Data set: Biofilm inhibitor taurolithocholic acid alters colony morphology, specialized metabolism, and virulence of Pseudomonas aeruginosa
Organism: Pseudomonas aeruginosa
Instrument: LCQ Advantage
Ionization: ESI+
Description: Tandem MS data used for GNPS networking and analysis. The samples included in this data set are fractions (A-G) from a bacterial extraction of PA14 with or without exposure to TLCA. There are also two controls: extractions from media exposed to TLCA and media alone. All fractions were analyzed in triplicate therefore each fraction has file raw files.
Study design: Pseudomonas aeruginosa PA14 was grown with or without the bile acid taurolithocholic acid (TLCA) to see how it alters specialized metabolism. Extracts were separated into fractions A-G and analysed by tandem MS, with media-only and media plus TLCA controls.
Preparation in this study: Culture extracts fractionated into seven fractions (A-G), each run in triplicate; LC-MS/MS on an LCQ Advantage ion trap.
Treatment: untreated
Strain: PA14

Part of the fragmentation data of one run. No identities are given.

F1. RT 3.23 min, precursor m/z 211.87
107.83 97
149.05 745
149.98 152
151.31 130
158.94 63
170.02 62
174.87 94
175.99 63
176.72 85
183.87 67
192.07 123
192.89 150
194.83 999
197.85 143

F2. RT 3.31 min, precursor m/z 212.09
77.95 183
84.64 164
122.79 90
132.60 83
133.98 99
136.68 58
148.93 134
150.24 142
165.99 112
185.41 395
194.81 999
197.05 173
198.53 83
211.83 80

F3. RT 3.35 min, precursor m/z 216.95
104.88 79
110.67 285
127.93 62
128.85 182
147.01 59
155.57 271
168.91 125
170.03 274
170.97 63
198.46 999
199.09 138
199.86 296
202.70 68
208.58 79

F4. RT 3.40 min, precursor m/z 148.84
73.09 30
104.56 55
105.16 62
115.44 32
116.80 999
119.88 133
120.72 39
129.75 54
130.59 95
133.51 41
134.51 772
135.63 24
136.95 21
148.56 31

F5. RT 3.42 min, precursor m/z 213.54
94.90 70
120.71 81
125.07 100
140.78 152
150.59 130
157.70 999
162.06 144
166.85 107
170.97 40
176.88 127
194.53 402
195.90 194
197.02 98
198.47 166

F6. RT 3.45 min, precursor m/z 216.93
94.53 104
110.67 405
128.93 74
132.95 40
146.82 37
154.67 60
180.90 49
184.11 115
198.74 999
201.80 102
216.87 35

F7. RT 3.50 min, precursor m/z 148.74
72.90 157
99.45 28
106.58 40
115.58 123
116.68 999
121.03 157
130.69 68
134.61 582

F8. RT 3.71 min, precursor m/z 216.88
110.75 353
127.50 51
128.70 112
134.70 81
142.87 70
144.56 147
158.77 61
159.88 33
180.79 43
184.74 94
187.60 44
191.37 24
198.74 999
200.06 404

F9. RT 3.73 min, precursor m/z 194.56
71.94 117
120.74 110
130.64 77
132.67 64
134.83 89
138.12 195
153.10 151
158.82 67
160.42 172
161.63 684
162.95 67
176.87 501
178.78 117
179.65 999

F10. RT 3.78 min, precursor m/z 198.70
85.75 95
124.80 220
125.83 102
151.81 179
162.83 112
165.77 263
166.69 682
169.45 386
170.49 118
179.63 196
180.47 499
181.09 321
183.97 999
184.59 401

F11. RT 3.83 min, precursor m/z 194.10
130.84 230
135.27 56
149.30 86
150.10 28
161.67 999
164.55 50
174.88 57
176.53 301
178.78 237
179.61 572

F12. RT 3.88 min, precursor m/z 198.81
67.06 184
94.96 354
98.90 109
121.14 305
134.85 294
151.70 141
162.49 84
163.35 82
165.96 502
166.78 728
168.91 197
179.71 217
180.92 999
184.81 110

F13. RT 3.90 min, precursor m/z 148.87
72.88 40
92.93 92
102.73 50
104.66 42
106.20 23
116.68 999
120.24 33
129.78 79
130.70 154
133.28 70
134.60 491

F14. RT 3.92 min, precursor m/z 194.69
88.97 58
120.49 117
132.61 60
135.05 135
138.17 242
153.02 63
161.68 304
162.32 76
165.91 79
176.91 441
178.43 70
179.49 999
180.47 124
194.85 60

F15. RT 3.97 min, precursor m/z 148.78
72.95 105
80.75 31
100.83 66
116.62 999
120.92 66
129.87 104
130.73 153
134.65 547
138.82 139

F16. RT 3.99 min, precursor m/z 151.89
88.80 186
90.05 45
109.09 242
132.86 98
134.67 999
151.97 141

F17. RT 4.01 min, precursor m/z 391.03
113.25 112
139.72 49
149.03 973
166.73 439
174.99 69
180.73 124
260.22 56
261.18 69
278.66 999
310.45 114
324.58 92
332.40 143
354.26 154
382.56 96

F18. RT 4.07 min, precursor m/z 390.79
149.00 999
166.73 85
243.00 29
259.75 151
260.70 112
262.09 65
278.78 453
297.89 47
331.49 24
355.04 51
359.93 47
376.44 33

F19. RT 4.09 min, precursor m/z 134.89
58.60 113
69.04 91
72.80 320
87.49 66
88.66 344
101.99 76
104.76 101
105.97 80
106.96 89
115.76 117
116.79 999
119.36 230
120.33 53
121.18 264

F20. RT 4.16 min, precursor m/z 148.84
72.95 132
92.99 41
100.59 55
115.89 259
116.65 999
120.13 61
120.86 113
128.70 26
130.89 192
134.41 377
138.61 129
148.60 30

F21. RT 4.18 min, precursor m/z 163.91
88.72 173
89.93 70
104.85 394
106.59 87
118.79 85
119.69 176
120.50 133
131.82 287
133.75 429
134.84 193
136.84 69
138.84 69
149.65 999
163.71 168

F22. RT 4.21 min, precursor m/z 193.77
90.84 209
104.77 72
116.64 80
131.17 54
135.24 45
148.13 92
158.88 58
161.14 280
161.80 308
175.01 80
176.55 145
179.61 999
190.78 323
192.04 79

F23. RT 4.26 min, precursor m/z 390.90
110.38 62
149.04 530
164.82 23
166.63 448
260.81 43
278.72 999
318.05 93
332.98 38
375.55 88
376.80 63

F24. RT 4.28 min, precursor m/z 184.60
94.94 125
96.74 342
105.19 173
107.19 175
147.64 207
148.86 632
152.91 489
154.97 225
156.62 99
166.03 174
166.84 205
169.63 517
170.84 999
184.90 46

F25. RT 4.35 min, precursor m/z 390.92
134.16 82
149.05 999
166.81 585
180.73 246
225.99 168
227.41 159
251.13 356
260.27 288
278.67 787
317.43 94
345.02 60
357.41 97
362.02 180
373.24 128

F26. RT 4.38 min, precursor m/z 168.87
92.85 125
106.85 68
108.66 45
109.95 82
131.39 324
132.81 272
136.38 112
149.87 174
150.82 999
151.98 35
154.81 102
168.56 42

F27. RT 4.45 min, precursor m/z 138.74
72.88 308
111.17 999
120.67 920
138.56 197

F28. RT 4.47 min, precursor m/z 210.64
106.90 83
109.08 214
140.86 414
148.80 999
163.49 67
174.85 185
177.77 721
182.72 181
189.24 190
191.91 261
192.77 846
194.33 339
195.41 663
196.78 72

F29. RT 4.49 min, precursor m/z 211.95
81.07 268
90.99 170
122.88 118
134.66 190
137.02 121
147.71 113
149.03 999
150.16 200
154.77 387
168.81 135
174.81 369
184.76 197
192.73 295
194.90 251

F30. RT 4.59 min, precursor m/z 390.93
112.73 76
148.25 268
149.08 999
166.79 533
260.42 404
261.88 160
278.08 281
278.80 478
279.62 240
297.48 65
304.18 82
327.83 114
349.59 127
372.97 253

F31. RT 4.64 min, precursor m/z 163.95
89.81 107
104.91 347
105.76 106
106.80 373
117.02 89
117.85 79
118.83 98
119.75 133
120.88 106
131.96 78
133.67 397
145.10 342
146.12 119
149.65 999

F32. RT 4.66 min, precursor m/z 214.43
97.88 69
150.55 79
157.75 999
172.08 37
178.45 157
184.99 58
186.66 29
195.17 126
196.70 158
199.67 47

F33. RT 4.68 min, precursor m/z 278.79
148.96 642
166.54 290
176.80 25
194.81 29
196.50 44
204.42 999
232.87 30
236.08 35
242.94 40
253.30 62
268.45 69

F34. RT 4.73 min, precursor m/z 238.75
116.66 154
162.17 50
162.92 999
180.78 98
190.00 74
195.01 81
210.20 72
221.56 221

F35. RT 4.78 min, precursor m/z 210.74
108.99 40
114.40 35
123.26 133
149.00 999
153.75 43
163.70 38
164.61 49
168.08 86
177.64 145
181.82 73
182.78 35
192.67 560
195.19 165
196.44 153

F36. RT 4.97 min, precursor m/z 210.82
92.90 83
111.16 99
114.94 51
148.20 133
148.98 999
163.23 45
164.90 40
165.74 64
174.91 44
182.72 59
192.68 207
194.10 84
195.48 61
196.37 32

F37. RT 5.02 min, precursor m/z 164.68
102.67 88
104.99 67
107.12 82
118.85 111
119.79 71
131.77 270
132.81 70
133.71 168
134.57 84
135.73 59
136.64 190
149.66 999
150.61 659
164.72 91

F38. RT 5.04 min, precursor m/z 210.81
110.93 47
123.09 161
136.81 87
140.55 39
148.92 999
149.81 32
152.57 173
165.12 62
174.80 114
191.94 110
192.80 420
194.99 33
196.41 141
210.58 178

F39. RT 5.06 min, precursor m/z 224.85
136.84 359
139.79 106
149.71 230
163.04 160
164.56 185
165.40 338
168.78 135
178.90 645
179.82 175
192.84 92
205.81 189
206.83 999
210.42 144

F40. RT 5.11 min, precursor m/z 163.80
71.73 240
88.73 403
100.63 235
105.03 366
106.73 692
107.70 160
115.04 174
120.27 147
131.99 168
133.51 999
135.29 397
146.43 168
148.55 216
149.75 830

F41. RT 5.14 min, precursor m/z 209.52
84.65 165
124.12 192
142.78 422
149.09 999
163.71 440
165.12 165
176.87 167
179.69 440
180.84 526
190.61 466
192.78 354
194.49 994
195.60 895
209.36 623

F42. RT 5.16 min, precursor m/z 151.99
58.82 64
72.89 40
76.94 52
87.93 41
88.69 69
89.77 102
106.86 203
109.20 27
119.08 61
132.93 193
134.74 999

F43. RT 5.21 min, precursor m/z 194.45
131.82 146
135.10 228
149.76 46
156.80 44
158.40 63
161.76 906
162.83 67
163.61 117
167.44 226
176.58 638
179.48 999
194.48 192

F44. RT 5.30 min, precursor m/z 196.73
98.79 26
108.67 23
137.06 20
160.70 23
163.68 701
164.75 73
166.33 39
177.50 49
178.88 192
180.46 57
181.51 999
182.62 92

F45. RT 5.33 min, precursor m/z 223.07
71.92 33
135.02 98
149.15 70
157.80 84
176.15 128
176.79 999
177.69 174
205.40 188
208.31 92
212.50 22
213.59 99

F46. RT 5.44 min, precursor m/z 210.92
82.57 32
84.85 25
96.55 37
108.94 47
123.03 29
140.83 34
148.95 999
164.70 80
166.86 28
174.57 131
175.88 41
192.63 212
193.40 160
196.38 53

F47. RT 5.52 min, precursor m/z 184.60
82.55 129
84.88 71
95.84 69
106.95 105
109.10 127
124.70 57
128.79 183
137.61 275
139.08 50
149.05 216
153.19 95
156.20 90
156.96 59
166.77 999

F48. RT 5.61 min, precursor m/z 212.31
81.20 89
149.06 232
149.81 128
164.03 148
173.06 213
176.58 201
185.07 116
193.81 114
194.85 999
197.23 110
198.10 64
212.51 37

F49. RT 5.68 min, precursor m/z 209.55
86.77 288
111.73 199
120.69 533
151.02 221
152.90 326
163.60 294
176.87 304
177.76 399
191.80 210
192.60 999
193.41 327
194.73 198
195.52 208
209.57 269

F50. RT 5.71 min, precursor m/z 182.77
98.93 208
104.99 177
109.33 135
118.26 111
121.30 73
126.66 296
137.34 64
141.01 162
154.78 999
163.01 135
164.81 654
165.90 135
167.51 304
171.91 208

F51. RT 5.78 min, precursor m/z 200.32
129.15 107
181.80 160
182.74 999
185.32 120

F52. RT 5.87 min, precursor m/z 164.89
102.69 219
103.43 51
104.74 183
105.93 35
117.76 193
131.66 330
132.71 335
133.50 175
134.99 43
145.78 58
146.97 140
149.63 318
150.50 999
164.77 88

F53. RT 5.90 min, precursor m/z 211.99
72.77 77
136.55 184
140.88 198
149.07 999
149.93 196
158.56 78
169.22 178
169.86 145
176.56 86
183.09 109
190.16 254
194.75 151
195.37 76
197.62 157

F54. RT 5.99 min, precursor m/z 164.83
103.80 172
105.82 206
110.91 82
117.47 188
119.73 383
122.06 88
131.59 544
132.87 999
133.89 216
136.88 87
137.78 73
145.83 165
149.68 836
150.51 880

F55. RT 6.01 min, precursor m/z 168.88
81.25 59
98.97 40
104.84 66
105.66 29
131.55 38
132.74 129
135.84 76
136.67 49
140.18 45
148.99 39
150.74 999
154.56 261
168.73 262

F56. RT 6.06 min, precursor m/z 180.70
105.06 50
105.87 94
122.83 468
123.94 154
136.85 30
138.75 58
148.62 366
149.51 72
151.08 60
152.34 39
153.34 62
162.84 999
165.67 97
166.65 148

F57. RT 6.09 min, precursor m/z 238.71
85.80 39
116.86 26
119.03 122
122.94 40
134.72 57
162.93 999
174.98 130
182.13 31
193.35 124
195.43 23
196.67 65
220.95 107

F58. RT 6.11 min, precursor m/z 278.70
149.17 482
162.84 621
166.59 46
173.69 273
180.36 171
204.54 999
232.56 416
260.77 366
263.70 179
267.75 604
268.48 267

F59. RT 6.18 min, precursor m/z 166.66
105.02 318
120.06 214
133.24 73
134.10 62
134.82 545
138.83 79
145.69 77
148.77 999
151.59 299
152.62 920
166.37 176

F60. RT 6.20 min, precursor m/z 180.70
84.81 42
104.79 249
106.58 32
122.82 159
124.96 44
134.73 152
145.10 141
148.67 217
152.55 167
161.07 94
161.76 38
162.82 999
163.52 72
166.12 195
